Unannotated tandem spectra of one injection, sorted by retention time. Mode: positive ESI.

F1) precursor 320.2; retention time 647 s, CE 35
strong (>30%): 107.1 302.0 275.2 274.2 303.1 257.0
medium (5-30%): 305.5 291.4 290.3 276.3 245.4 169.0 264.2 221.2 279.2 296.9 284.1 213.0 236.3 278.4 232.8 184.1

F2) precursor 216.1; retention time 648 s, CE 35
strong (>30%): 198.0 199.0
medium (5-30%): 180.0 181.1 193.3
weak (<5%): 171.3 184.8 183.9

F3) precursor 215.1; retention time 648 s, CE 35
strong (>30%): 197.9
medium (5-30%): 180.0

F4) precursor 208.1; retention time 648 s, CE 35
strong (>30%): 191.1 146.1 162.0 74.1 120.1
medium (5-30%): 102.0 167.0 163.1 190.1 184.9 145.0
weak (<5%): 166.4 189.3 165.2 118.0 72.1 147.2 84.0

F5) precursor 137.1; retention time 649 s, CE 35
strong (>30%): 90.0
medium (5-30%): 118.9 95.0 120.0
weak (<5%): 81.1 109.0 91.0

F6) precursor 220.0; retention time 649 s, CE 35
strong (>30%): 202.0
medium (5-30%): 173.2 174.2 203.2 148.0 175.3 176.1 134.2 192.1 135.1 191.3
weak (<5%): 220.1 149.2 158.1 131.1 132.1 204.3 205.2 188.2 178.3 165.8 195.9

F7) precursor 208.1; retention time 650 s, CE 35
strong (>30%): 162.1 191.1 146.1
medium (5-30%): 190.1 74.0 145.1 120.0 163.1 161.0 102.1 151.2 189.2 167.1
weak (<5%): 193.2 165.1 184.9 133.2 192.2 147.2 166.2 118.2

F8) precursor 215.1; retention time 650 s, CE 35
strong (>30%): 197.9
medium (5-30%): 180.1

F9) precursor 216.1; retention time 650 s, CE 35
strong (>30%): 198.9
medium (5-30%): 180.9
weak (<5%): 192.4

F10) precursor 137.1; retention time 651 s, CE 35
strong (>30%): 90.0
medium (5-30%): 95.1 119.0 120.0 81.0
weak (<5%): 109.0 91.0

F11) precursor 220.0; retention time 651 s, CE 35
strong (>30%): 202.0 173.1
medium (5-30%): 174.1 203.1 176.0 148.1 133.9 210.7 175.1 149.0 158.2 164.1 154.8 196.0 135.0 197.1 163.1
weak (<5%): 177.1 179.0 165.9 205.1 192.3

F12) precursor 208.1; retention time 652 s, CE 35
strong (>30%): 162.1 191.1 146.1
medium (5-30%): 74.1 190.1 120.1 145.1 163.1 102.1 161.1 167.1 151.0 189.1
weak (<5%): 192.0 193.2 165.1 179.1 185.1 166.1 147.1 133.0 149.1

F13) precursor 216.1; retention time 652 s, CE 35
strong (>30%): 199.0
medium (5-30%): 181.0
weak (<5%): 192.7

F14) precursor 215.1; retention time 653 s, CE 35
strong (>30%): 198.1
medium (5-30%): 197.5 180.1

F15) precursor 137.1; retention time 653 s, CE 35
strong (>30%): 90.0
medium (5-30%): 119.0 120.0 95.1 81.0
weak (<5%): 91.0 109.1

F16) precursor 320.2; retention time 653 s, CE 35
strong (>30%): 275.2 302.1 107.0 303.0 274.1
medium (5-30%): 257.2 305.4 276.2 292.1 273.0 278.4 301.5 277.4 167.9 291.4 285.0 282.9 311.2 264.1 260.4 154.1 258.3

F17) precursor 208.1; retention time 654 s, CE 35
strong (>30%): 162.1 191.1 146.1
medium (5-30%): 74.0 190.1 145.0 120.0 161.1 163.1 102.0 167.0 189.1 193.1
weak (<5%): 165.1 147.1 192.1 151.2 133.1 185.0 166.1 118.1 149.0

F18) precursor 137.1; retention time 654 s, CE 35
strong (>30%): 90.0
medium (5-30%): 119.0 95.0 120.0 81.0
weak (<5%): 109.1 91.0

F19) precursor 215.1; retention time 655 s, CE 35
strong (>30%): 198.1
medium (5-30%): 197.2 180.0
weak (<5%): 169.0 187.1

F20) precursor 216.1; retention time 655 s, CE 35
strong (>30%): 198.9
medium (5-30%): 181.0
weak (<5%): 192.5

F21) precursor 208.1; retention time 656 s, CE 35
strong (>30%): 162.1 146.1 191.1 190.2
medium (5-30%): 74.0 145.0 120.2 163.1 102.1 161.0 189.3 167.1 165.2 185.0
weak (<5%): 151.0 192.1 193.0 133.1 179.2 147.2 164.1

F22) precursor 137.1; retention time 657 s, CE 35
strong (>30%): 90.0
medium (5-30%): 118.9 95.1 120.1
weak (<5%): 81.1 109.1 91.0

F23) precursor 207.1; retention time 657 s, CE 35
strong (>30%): 162.1 190.1 145.0 161.0
medium (5-30%): 74.0 120.1 146.1 189.1 102.1 151.1 165.0 179.1
weak (<5%): 166.1 133.1 118.1 178.0 183.8 89.1 149.2

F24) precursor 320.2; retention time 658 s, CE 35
strong (>30%): 275.1 107.1 302.1 274.1 303.0 279.2 257.1
medium (5-30%): 291.0 278.3 292.2 249.3 276.2 245.4 252.3 214.2 320.3 264.4 259.2 277.2 284.4 240.0 285.2

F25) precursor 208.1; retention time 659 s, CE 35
strong (>30%): 162.1 191.1 146.1
medium (5-30%): 74.0 190.1 145.1 163.2 120.0 102.0 161.2 184.9 189.2 167.0
weak (<5%): 193.1 151.1 192.1 147.1 118.1 166.2 165.2 179.1 133.1

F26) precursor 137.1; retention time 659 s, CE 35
strong (>30%): 90.0
medium (5-30%): 118.9 95.1 119.9 81.1
weak (<5%): 109.0 91.0

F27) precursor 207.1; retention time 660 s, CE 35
strong (>30%): 162.1 190.2 145.1
medium (5-30%): 161.0 74.0 120.1 146.1 189.1 102.0 165.2
weak (<5%): 151.1 179.0 133.1 166.1 184.2 163.1

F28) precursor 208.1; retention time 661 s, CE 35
strong (>30%): 162.1
medium (5-30%): 191.2 146.1 190.1 74.0 163.1 120.0 145.1 161.0 102.1 167.0
weak (<5%): 189.1 185.1 151.2 165.2 192.2 147.2

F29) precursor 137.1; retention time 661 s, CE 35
strong (>30%): 90.0
medium (5-30%): 118.9 95.1 120.0 81.0
weak (<5%): 109.1 91.0

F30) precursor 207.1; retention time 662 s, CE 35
strong (>30%): 162.1 190.1
medium (5-30%): 145.1 161.0 74.0 120.1 146.1 189.0 102.1
weak (<5%): 165.1 151.1 133.0 183.9 166.1

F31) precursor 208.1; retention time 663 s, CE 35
strong (>30%): 191.1 146.1 162.1 74.0 120.0
medium (5-30%): 102.0 163.1 167.1 184.7 190.3 145.0
weak (<5%): 161.1 118.1 189.4 180.2 165.2 199.1 166.4 72.0 84.0

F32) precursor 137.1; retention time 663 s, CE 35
strong (>30%): 90.0
medium (5-30%): 118.9 95.0 119.9
weak (<5%): 81.1 109.0 91.1

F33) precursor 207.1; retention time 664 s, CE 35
strong (>30%): 162.1
medium (5-30%): 190.1 145.1 161.0 74.1 146.1 120.1 189.1 102.1
weak (<5%): 151.1 165.1 179.1 133.1

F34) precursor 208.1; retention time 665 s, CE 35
strong (>30%): 191.1 146.1 162.1 74.0 120.1
medium (5-30%): 102.0 163.1 185.0 167.0 190.2
weak (<5%): 184.0 144.6 160.9 118.1 165.2 193.8 180.1

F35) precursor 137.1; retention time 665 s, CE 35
strong (>30%): 90.0
medium (5-30%): 119.0 95.0 120.1
weak (<5%): 81.0 109.1 91.0

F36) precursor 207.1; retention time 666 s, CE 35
strong (>30%): 162.1 190.1
medium (5-30%): 145.0 161.0 74.0 120.1 146.1 189.2 101.9
weak (<5%): 151.1 165.2 160.4 133.0

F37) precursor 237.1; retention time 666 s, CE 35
strong (>30%): 219.1
medium (5-30%): 196.0 192.2 191.1 220.4 221.1 86.1 237.1 87.1 179.2 209.2 195.3 208.2 213.9 177.1 222.2 216.4 213.1 194.2 212.4 180.2 161.1

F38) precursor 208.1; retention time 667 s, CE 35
strong (>30%): 191.2 146.0 161.9 74.0 120.1
medium (5-30%): 163.0 102.1 184.8 167.1 190.1 145.1
weak (<5%): 165.2 198.9 118.1 166.3 183.9 180.1 147.1 189.1

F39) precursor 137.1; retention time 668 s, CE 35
strong (>30%): 90.0
medium (5-30%): 118.9 95.1 120.0 81.1
weak (<5%): 109.0 91.0

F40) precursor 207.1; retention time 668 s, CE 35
strong (>30%): 162.1 190.1
medium (5-30%): 145.1 161.1 73.9 146.1 120.1 189.1 102.1 151.1
weak (<5%): 165.2 183.9 133.2 179.1 160.2 118.1

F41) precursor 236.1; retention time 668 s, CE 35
strong (>30%): 210.2 220.1 223.1 196.1 209.2 193.2
medium (5-30%): 219.5 192.0 221.2 213.6 197.2 175.1 226.0 217.2 190.9 214.8 222.2 108.0 182.2 195.3 149.2 147.2

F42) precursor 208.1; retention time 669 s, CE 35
strong (>30%): 162.1 191.1 146.0
medium (5-30%): 190.1 74.0 120.2 145.0 163.1 102.0 161.0 167.0
weak (<5%): 189.0 165.2 151.1 193.3 185.2 147.1 192.2 119.5 179.1 118.1

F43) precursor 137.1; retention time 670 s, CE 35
strong (>30%): 90.0
medium (5-30%): 119.0 120.1 95.0
weak (<5%): 81.0 109.0 91.0

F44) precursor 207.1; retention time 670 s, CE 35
strong (>30%): 162.1 190.1 145.1 161.0
medium (5-30%): 74.0 120.0 146.1 189.2 102.1 165.2 151.2
weak (<5%): 179.2 133.1 166.1 184.0 147.0 72.0

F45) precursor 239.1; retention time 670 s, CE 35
strong (>30%): 221.1 210.1 211.2 195.2 193.1 223.3 209.3 197.2
medium (5-30%): 196.2 222.2 133.0 177.1 216.1 148.2 194.3 203.2 224.2 149.2 183.1 192.1 163.1 239.3

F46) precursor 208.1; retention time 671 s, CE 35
strong (>30%): 162.1 191.1 146.1 190.1
medium (5-30%): 74.0 120.1 102.0 145.1 163.2 161.2 189.2 167.1 151.2 193.0 147.1
weak (<5%): 184.8 192.2 165.1 183.9 118.1 166.1 133.0

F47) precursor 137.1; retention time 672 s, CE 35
strong (>30%): 90.0
medium (5-30%): 118.9 95.0 120.1 81.0
weak (<5%): 109.1 91.0

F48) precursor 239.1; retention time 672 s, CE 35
strong (>30%): 221.1 210.2 211.2 195.0 196.1 197.2 223.1
medium (5-30%): 222.2 224.2 133.1 209.3 193.2 179.2 148.1 177.2 163.2 91.1 181.0 198.1 215.4 149.1 208.5

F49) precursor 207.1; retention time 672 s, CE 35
strong (>30%): 190.1 162.1 145.1 161.0 74.0 120.2 189.3 146.1
medium (5-30%): 102.1 165.1 151.2 133.1 198.3 179.2
weak (<5%): 183.9 163.1 166.1 191.1 118.1 119.4 149.2 178.2

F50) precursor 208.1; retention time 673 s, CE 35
strong (>30%): 162.1 191.1 146.1 74.0 190.1
medium (5-30%): 120.0 145.0 102.0 160.9 163.1 167.1 189.2 151.2 147.1 193.0 192.1 185.0
weak (<5%): 165.1 166.1 179.1 133.2 72.0

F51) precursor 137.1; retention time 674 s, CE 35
strong (>30%): 90.0
medium (5-30%): 118.9 95.1 120.0
weak (<5%): 81.0 109.0 91.0

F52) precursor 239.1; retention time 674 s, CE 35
strong (>30%): 221.1 210.3 197.1
medium (5-30%): 211.2 195.1 196.2 193.1 133.2 209.4 223.1 215.4 222.1 224.2 149.2 148.2 203.2 179.1 194.2 147.3 177.1 175.2 198.0

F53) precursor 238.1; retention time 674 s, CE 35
strong (>30%): 210.2 196.2 223.1 220.2 209.3
medium (5-30%): 193.1 219.5 221.1 192.2 213.6 175.1 222.1 191.0 197.1 208.5 238.1 108.0
weak (<5%): 195.4 194.3 182.2 214.6 149.1

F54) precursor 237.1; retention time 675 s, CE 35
strong (>30%): 219.1
medium (5-30%): 196.1 221.1 212.4 213.7 191.2 86.2 179.2 208.3 87.2 237.1 192.2 209.2 220.1 195.2 222.2 194.2 175.1 180.2 216.3 181.3
weak (<5%): 177.3

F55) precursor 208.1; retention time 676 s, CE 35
strong (>30%): 191.1 146.1 162.1 74.0 190.1 120.1 102.1 145.1 161.1
medium (5-30%): 163.1 167.1 192.2 151.2 189.2 147.0 165.1 166.4 193.2 118.1
weak (<5%): 173.1 179.2 133.1

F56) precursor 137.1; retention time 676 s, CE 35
strong (>30%): 90.0
medium (5-30%): 119.0 95.1 120.0 81.1
weak (<5%): 109.0 91.0

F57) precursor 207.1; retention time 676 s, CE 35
strong (>30%): 190.1 145.1 161.0 74.0 146.1 120.2
medium (5-30%): 162.1 102.1 189.1 151.0 165.0 133.2
weak (<5%): 72.1 163.1 118.1 179.1 166.1 119.5 101.0 178.1 147.1

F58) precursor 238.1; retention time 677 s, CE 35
strong (>30%): 210.2 196.1 220.2 209.2 223.2 193.1
medium (5-30%): 219.3 197.1 182.2 217.3 221.2 192.1 222.5 175.2 194.2 213.4 195.4 191.3 177.1 228.9 148.2 147.1

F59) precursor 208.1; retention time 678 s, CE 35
strong (>30%): 146.1 191.1 162.0 73.9 190.2 120.0 145.1 102.1
medium (5-30%): 161.0 189.4 163.2 192.2 167.1 117.9 151.2 184.9 147.1
weak (<5%): 165.1 193.1 133.1 121.1 72.0

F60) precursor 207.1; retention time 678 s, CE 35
strong (>30%): 190.1 145.1 161.1 74.0 146.1 120.1
medium (5-30%): 102.0 189.3 162.1 151.1
weak (<5%): 165.2 160.2 118.1 163.2 179.2 166.2 147.2

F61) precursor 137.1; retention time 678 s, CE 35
strong (>30%): 90.0
medium (5-30%): 118.9 120.0 95.0
weak (<5%): 81.1 109.0 91.1

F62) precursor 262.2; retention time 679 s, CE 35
strong (>30%): 245.2
medium (5-30%): 244.4
weak (<5%): 247.2 262.3 161.1 158.1 234.2

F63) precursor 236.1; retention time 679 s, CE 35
strong (>30%): 210.1 196.2 220.2 223.2 209.1
medium (5-30%): 193.0 219.3 192.0 221.1 217.2 197.0 194.1 213.8 175.1 222.2 182.2 191.2 195.2 179.2 202.2 176.0 147.0

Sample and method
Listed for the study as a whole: Medicago truncatula, blank sample
Mass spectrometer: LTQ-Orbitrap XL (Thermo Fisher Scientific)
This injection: treatment: 13C-labeled; tissue: shoot; cultivar: Jemalong A17
Data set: Medicago truncatula shoot metabolite analysis using stable isotopes
Repository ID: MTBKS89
